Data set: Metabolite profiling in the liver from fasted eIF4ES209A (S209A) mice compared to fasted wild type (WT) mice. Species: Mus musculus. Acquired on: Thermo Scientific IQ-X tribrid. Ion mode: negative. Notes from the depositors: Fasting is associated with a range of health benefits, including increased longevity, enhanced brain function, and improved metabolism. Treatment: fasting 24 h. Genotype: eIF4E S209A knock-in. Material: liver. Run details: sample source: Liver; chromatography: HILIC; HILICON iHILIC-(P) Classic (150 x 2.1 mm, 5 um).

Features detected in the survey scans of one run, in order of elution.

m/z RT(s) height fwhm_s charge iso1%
339.023 441 2.3e4 6 - -
408.145 441 2.1e4 7 - -
503.173 441 1.8e4 9 - -
305.064 441 1.5e4 7 - -
309.107 441 1.5e4 10 - -
398.098 441 1.5e4 12 - -
168.043 441 1.5e4 9 - -
188.057 441 1.4e4 12 - -
270.065 443 2.1e5 9 1 11
328.117 443 1.5e5 7 1 10
310.126 443 1.4e5 7 1 10
293.099 443 1.1e5 9 1 11
536.203 443 9.8e4 7 1 22
163.025 443 9.1e4 37 1 13
180.088 443 9.1e4 9 - -
183.016 443 7.7e4 10 - -
714.273 443 7.3e4 7 1 39
367.105 443 4.1e4 9 - -
133.014 443 4.0e4 19 - -
615.237 443 3.7e4 7 - -
263.125 443 3.4e4 6 - -
126.015 443 3.0e4 9 - -
129.056 443 2.9e4 30 - -
765.292 443 2.8e4 6 - -
126.017 443 2.6e4 10 - -
93.046 443 2.5e4 13 - -
170.046 443 2.3e4 7 - -
113.061 443 2.1e4 13 - -
436.159 443 1.5e4 6 - -
141.013 443 1.4e4 10 - -
299.101 444 2.1e5 9 1 9
165.040 444 1.3e5 18 - -
564.218 444 1.3e5 7 1 22
411.165 444 1.2e5 7 - -
316.116 444 8.2e4 10 - -
742.287 444 7.9e4 6 - -
345.143 444 7.4e4 7 - -
426.111 444 5.4e4 7 - -
122.546 444 4.7e4 9 - -
616.254 444 4.5e4 6 - -
